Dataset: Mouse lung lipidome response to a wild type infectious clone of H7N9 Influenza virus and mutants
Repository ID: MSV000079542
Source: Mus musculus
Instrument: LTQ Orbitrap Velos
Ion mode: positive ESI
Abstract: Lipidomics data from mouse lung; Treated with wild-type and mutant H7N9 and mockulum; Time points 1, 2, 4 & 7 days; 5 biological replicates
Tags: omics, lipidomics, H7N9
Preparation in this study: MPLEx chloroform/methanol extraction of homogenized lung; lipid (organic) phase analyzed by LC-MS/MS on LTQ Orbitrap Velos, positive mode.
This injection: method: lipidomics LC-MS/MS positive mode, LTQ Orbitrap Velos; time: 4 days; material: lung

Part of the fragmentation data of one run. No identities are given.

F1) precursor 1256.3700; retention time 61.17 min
1227.9272, 157
1215.5228, 313
1212.3442, 340
1193.3334, 653
1192.4900, 188
1048.0688, 288
1045.2426, 487
1006.1660, 999
969.2335, 544
953.3207, 260
906.5558, 212
901.7369, 265
812.8085, 201
760.6515, 397
744.5216, 289
697.4807, 237
593.7238, 668
562.4379, 367
525.9603, 221
510.0319, 355
507.0555, 250
506.2285, 137
505.2876, 407
445.0543, 236
434.3198, 328
433.1960, 167
432.1865, 327
431.1694, 527
373.1193, 141
358.0646, 257
357.2443, 748
356.1443, 563
355.1289, 780
343.3021, 360
341.0236, 297
328.6584, 342

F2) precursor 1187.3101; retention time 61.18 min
1178.3180, 567
1169.8866, 708
1168.9305, 999
1151.1824, 650
1134.1893, 336
1129.1074, 417
1116.3557, 602
1106.1534, 355
1092.9935, 445
1075.9705, 300
1074.3014, 581
1068.1805, 447
1066.8280, 342
1057.8000, 318
1055.6907, 589
1045.9855, 330
1043.8582, 350
1038.2437, 431
959.0441, 300
933.1661, 327
911.0330, 298
874.8054, 373
869.8767, 293
846.1345, 464
845.2942, 353
817.8826, 358
800.2448, 394
778.6355, 305
768.8004, 338
763.6244, 296
712.1251, 323
703.8720, 279
638.2792, 299
586.4597, 366
574.3601, 354
385.3537, 295

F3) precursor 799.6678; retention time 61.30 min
781.7438, 215
658.6738, 134
184.0281, 999

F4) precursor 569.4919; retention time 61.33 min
561.5856, 58
552.5475, 157
551.4756, 999
533.4352, 45
527.2986, 40
524.4213, 200
513.4335, 276
511.2238, 32
510.1904, 35
509.4856, 92
506.4761, 143
481.4106, 41
469.6737, 30
439.1468, 69
401.2884, 32
395.3392, 38
367.4003, 51
343.3421, 50
323.3684, 32
311.2018, 34
309.3500, 35
303.2543, 104
285.2866, 593
268.3365, 38
267.1907, 397
229.1328, 43
225.2835, 77
222.9369, 35
215.2057, 239
213.2420, 48
211.2540, 40
201.1753, 37
197.1445, 44
177.1458, 69
175.1202, 33
159.0624, 43

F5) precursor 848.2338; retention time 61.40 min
788.5925, 36
665.6062, 35
664.6008, 140
355.0700, 37
311.0980, 57
237.0793, 999
223.0644, 31
184.0733, 300

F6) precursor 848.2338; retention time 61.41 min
829.8101, 35
804.6677, 53
789.6580, 272
788.6526, 511
707.6720, 310
706.6313, 54
664.7544, 34
533.1674, 50
459.1006, 57
445.1307, 112
429.1038, 97
385.0917, 58
371.0806, 147
355.0681, 132
341.0906, 45
311.1074, 141
237.7907, 35
237.0240, 999
207.0284, 97
184.0811, 62

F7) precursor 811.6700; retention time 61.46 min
793.7275, 204
753.6235, 31
752.5873, 999
751.5969, 925
628.6000, 153
627.5898, 145
184.0288, 844

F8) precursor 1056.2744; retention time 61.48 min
1039.9755, 220
1039.0654, 152
997.5927, 57
972.7242, 41
940.8986, 61
816.3977, 79
699.7208, 36
667.1620, 47
594.3228, 43
520.2255, 141
519.1938, 140
504.2849, 101
503.2742, 100
446.0977, 539
445.1978, 640
430.1115, 437
429.1287, 530
372.1880, 638
371.0985, 999
356.0925, 483
355.1905, 965
342.1448, 228
341.1185, 561
326.0451, 56
325.0698, 117
300.1118, 39
285.1179, 64
284.1755, 58
282.1774, 186
281.0444, 363
268.0901, 105
266.9782, 269
266.0937, 39
250.9635, 78
249.0256, 50
221.1011, 54

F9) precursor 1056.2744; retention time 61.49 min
1037.9807, 117
750.6221, 31
593.1603, 36
577.3555, 46
519.1705, 165
503.2011, 134
445.0488, 805
430.1406, 30
429.0601, 680
428.3996, 40
415.1049, 48
371.0811, 999
359.0486, 55
357.0146, 45
355.0150, 923
340.9857, 452
327.0703, 57
325.0258, 127
281.0031, 308
267.0314, 258
265.0170, 66
250.9684, 97
248.9424, 50

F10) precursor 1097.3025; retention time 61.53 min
1083.7716, 206
1081.7998, 210
1081.0054, 999
1080.0237, 799
1069.0492, 203
1055.7832, 421
1055.0763, 331
1042.4318, 215
1040.2119, 422
1023.1592, 391
1016.5472, 402
1010.8578, 215
999.9404, 297
969.0977, 181
956.3960, 182
925.6005, 375
897.7927, 182
841.7048, 218
835.8170, 662
810.9491, 289
798.4873, 184
725.6393, 244
711.3710, 386
703.3463, 284
679.3521, 358
642.2036, 225
619.1891, 227
608.6206, 192
595.1912, 198
514.1774, 251
507.1032, 208
459.3666, 210
446.2889, 189
432.2596, 201
428.4228, 276
326.3785, 183

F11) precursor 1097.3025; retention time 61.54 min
1079.8457, 999
1078.9867, 719
1051.8667, 195
1050.8557, 481
1037.9266, 432
1036.7419, 343
1035.0485, 268
1023.8142, 256
1012.4230, 256
1009.9879, 193
1009.1472, 196
993.9912, 171
957.6483, 216
939.9250, 177
935.8394, 323
918.8643, 274
908.3170, 180
836.8353, 179
835.6830, 392
811.5540, 212
805.4786, 364
790.3029, 286
785.3954, 186
779.7303, 189
773.1317, 191
767.6703, 242
758.7977, 186
757.7538, 193
709.7651, 197
697.7179, 176
611.4427, 179
608.6278, 197
603.5785, 307
561.4324, 228
430.0527, 204
369.2111, 180

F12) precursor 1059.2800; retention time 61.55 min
1041.3042, 269
999.4218, 117
996.2903, 142
803.1843, 123
578.3285, 164
522.2162, 166
521.1243, 197
519.1100, 124
503.2257, 125
448.1354, 199
447.1963, 469
446.2316, 597
445.0124, 578
432.1722, 327
431.0919, 469
430.1149, 383
429.1396, 430
374.1172, 176
373.1011, 263
372.1005, 683
371.1059, 620
358.0226, 260
357.0643, 580
356.0543, 657
355.0898, 999
343.1217, 264
342.0283, 146
341.1137, 347
327.0622, 158
325.9528, 119
283.2996, 149
281.1877, 215
268.9533, 127
268.0698, 321
267.0421, 419
252.9201, 118

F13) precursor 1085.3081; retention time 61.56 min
1069.7771, 80
1068.8811, 140
1068.1436, 224
1051.2860, 456
1037.3265, 999
1035.0177, 131
1012.7069, 96
1011.5032, 77
872.8619, 98
842.6829, 73
830.0156, 87
798.8657, 91
789.1953, 90
783.9813, 133
774.6288, 73
747.7488, 96
709.2449, 77
577.2298, 220
537.3743, 99
505.2740, 76
503.1614, 367
459.3986, 206
447.1185, 160
445.2838, 144
429.1562, 363
373.9014, 71
373.1356, 105
371.1980, 328
356.9931, 78
356.0168, 96
354.9932, 645
343.0500, 105
340.9962, 114
282.0416, 90
281.0695, 339
267.0496, 98

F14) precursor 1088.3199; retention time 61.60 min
1070.9615, 55
1069.9745, 86
1057.7390, 66
1053.4802, 358
1039.3547, 999
1038.7500, 358
1031.2134, 39
1028.1604, 106
1023.3285, 42
1014.2581, 59
988.7623, 45
958.9152, 37
899.7308, 36
843.9999, 35
836.1555, 76
801.2263, 55
771.8029, 43
579.0798, 81
505.1826, 128
504.1919, 173
503.1000, 105
447.2226, 84
445.2056, 71
431.1754, 148
430.1787, 175
429.1510, 230
373.3096, 35
357.1446, 225
356.0950, 200
355.1186, 335
343.1307, 53
342.0641, 43
341.1179, 80
282.0690, 63
281.1069, 96
266.9870, 56

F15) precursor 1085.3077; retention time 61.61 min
1067.9795, 873
1066.9923, 999
1053.0431, 472
1050.0092, 184
1049.3070, 445
1041.0773, 209
1027.6472, 178
1026.9324, 248
1024.8679, 284
976.0061, 197
939.8151, 157
935.9707, 173
929.7076, 170
929.0153, 150
909.0657, 261
835.5537, 147
828.7791, 189
823.8645, 261
793.8346, 166
772.8544, 155
727.9012, 157
519.5895, 247
503.2702, 214
459.3416, 166
446.2230, 205
445.1761, 504
430.1865, 268
429.0235, 312
372.0332, 220
371.1714, 582
357.0413, 191
356.0977, 437
355.0285, 299
340.9833, 293
281.1247, 241
267.1017, 155

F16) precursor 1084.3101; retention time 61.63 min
1066.9866, 515
1066.0557, 999
1048.0496, 99
1040.9851, 88
1026.8824, 161
1025.8297, 122
1024.8680, 251
1023.9373, 174
1020.8784, 97
982.0148, 82
971.8363, 105
958.1027, 92
877.2791, 87
816.7737, 94
800.6471, 114
781.1931, 120
772.5338, 84
771.6554, 133
743.6396, 171
730.7251, 101
713.3499, 168
655.3603, 104
652.7523, 124
639.1011, 114
578.6251, 101
566.2994, 88
507.3837, 315
505.3201, 115
459.3332, 196
445.0513, 616
429.1598, 210
397.4089, 110
371.1752, 304
355.0896, 385
341.1264, 421
267.0366, 163

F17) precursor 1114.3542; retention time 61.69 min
1098.0299, 74
1097.0634, 41
1082.8196, 43
1055.2616, 36
1052.2513, 393
1042.0326, 36
1039.0352, 45
1038.2267, 532
1037.3450, 108
1036.2091, 43
578.1578, 105
577.0200, 131
520.2289, 73
504.1336, 395
503.1514, 400
490.2236, 38
446.2516, 117
445.2205, 113
430.1391, 242
429.1923, 449
415.1189, 125
371.1904, 100
370.3899, 73
356.1014, 646
355.0290, 999
341.9678, 106
341.0012, 191
326.8829, 60
326.0461, 60
299.1026, 67
295.0209, 45
281.9893, 102
281.0418, 296
268.0075, 40
267.0240, 251
250.9670, 46

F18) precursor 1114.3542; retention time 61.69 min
1068.7985, 44
1051.4104, 170
1050.5769, 43
1037.2625, 440
1035.9634, 33
1020.8660, 39
1012.6932, 36
799.0665, 63
681.4348, 32
577.2766, 96
519.3148, 54
503.1489, 409
445.1855, 137
429.1201, 512
415.2120, 42
371.1814, 190
355.0865, 999
341.0015, 226
281.1035, 296
267.0428, 83
250.9683, 48

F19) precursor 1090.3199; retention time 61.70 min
1072.9088, 38
1056.2594, 45
1055.5302, 291
1054.9005, 100
1044.4919, 60
1042.1655, 81
1041.4235, 999
1040.7646, 264
1039.8179, 102
1024.9205, 39
837.4119, 39
800.1782, 49
581.2682, 77
579.2689, 40
578.5944, 38
577.3070, 57
507.2037, 62
506.2964, 70
505.1653, 236
504.0713, 46
447.2324, 58
432.1701, 40
431.0643, 273
430.2294, 170
429.1123, 151
373.0211, 51
359.1339, 42
357.1053, 174
356.1236, 182
355.0931, 146
342.1356, 69
341.1200, 77
283.1888, 115
282.0277, 98
281.1496, 102
267.1609, 59

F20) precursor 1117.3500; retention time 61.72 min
1054.3322, 600
1040.3043, 999
1038.9430, 288
1023.8210, 137
967.7351, 108
954.5642, 116
788.9346, 114
727.3337, 105
630.6417, 160
559.8094, 94
506.0898, 240
505.1789, 342
504.2023, 461
503.1633, 175
447.0563, 130
445.0437, 291
432.0717, 114
431.2266, 282
430.1661, 409
429.2195, 419
428.2444, 126
373.1849, 122
371.1345, 257
358.2879, 185
357.0557, 783
356.0509, 830
355.1485, 620
344.2768, 182
343.3134, 292
342.1194, 155
341.1783, 231
283.0956, 193
282.0932, 141
281.1577, 590
267.0617, 226
248.9048, 159

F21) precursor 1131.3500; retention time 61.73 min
1099.9441, 337
1098.8236, 331
1097.1447, 668
1096.1062, 189
1095.2057, 538
1088.0365, 678
1084.8687, 421
1072.0367, 733
1026.1366, 273
962.0328, 272
953.3530, 441
937.9734, 499
924.0209, 480
909.9225, 196
908.3517, 502
883.8452, 329
873.3983, 361
810.7798, 423
786.9785, 306
784.7469, 351
729.9170, 160
725.4490, 737
627.4364, 252
609.4625, 440
503.2734, 340
462.9821, 459
431.2214, 364
371.1619, 711
342.0923, 637
337.2586, 325
327.0000, 999
314.1898, 306

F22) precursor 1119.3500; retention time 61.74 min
1101.1501, 152
1056.3370, 278
1042.1936, 212
1025.2238, 70
957.8225, 216
956.8643, 298
846.1727, 75
841.6189, 70
835.8199, 77
795.8014, 62
794.8207, 139
633.5914, 340
632.7997, 999
615.7974, 79
614.6858, 482
603.7807, 112
507.3022, 104
506.1807, 80
505.1502, 280
433.1347, 132
432.2253, 117
431.0656, 225
430.1214, 88
371.0137, 72
358.0926, 150
357.1096, 181
356.3777, 173
355.0533, 156
345.8686, 64
343.0751, 145
340.9595, 64
284.0763, 68
282.1505, 82
281.1010, 99
265.1721, 138
264.2289, 221

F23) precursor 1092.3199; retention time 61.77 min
1057.3871, 439
1043.2159, 999
357.2147, 256

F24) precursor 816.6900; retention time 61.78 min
186.0778, 180
185.0771, 288
184.0734, 999
124.9999, 39

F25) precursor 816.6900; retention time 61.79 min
798.7377, 218
797.7249, 82
773.6609, 53
757.6497, 44
185.9696, 151
184.9741, 323
183.9508, 999

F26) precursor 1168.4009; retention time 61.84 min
1152.8688, 308
1152.0159, 757
1151.0592, 360
1136.9969, 343
1134.0073, 178
1133.2611, 223
1126.3191, 228
1109.1177, 485
1106.1595, 527
1103.6952, 201
1089.7535, 200
1078.2910, 133
1070.8956, 156
1069.7762, 999
1069.0835, 266
1067.3699, 169
1049.4945, 152
1007.1733, 148
996.9872, 259
941.9091, 156
862.2172, 133
860.3798, 128
853.7725, 139
835.7266, 702
834.3674, 173
829.9969, 178
811.3871, 519
789.5027, 183
787.4916, 129
776.8977, 181
771.2937, 152
618.3674, 168
586.7919, 243
555.3883, 205
542.2275, 137
490.2802, 155

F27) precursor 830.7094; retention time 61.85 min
812.7472, 95
787.6239, 100
771.7133, 72
770.6906, 39
668.7469, 999
446.3817, 98
184.0163, 134

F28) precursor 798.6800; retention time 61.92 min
798.6859, 92
781.6826, 37
780.7258, 710
756.5892, 48
755.6538, 183
740.5090, 81
739.4766, 490
658.3638, 33
657.6461, 999
656.6726, 38
636.6000, 48
618.7356, 115
615.5754, 78
613.6521, 41
183.9893, 499

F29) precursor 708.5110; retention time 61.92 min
607.3909, 74
551.3278, 397
495.2657, 999
439.2029, 233
185.0765, 30
184.0732, 122

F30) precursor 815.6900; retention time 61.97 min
797.7344, 193
796.6851, 92
186.0016, 58
185.0162, 206
184.0192, 999
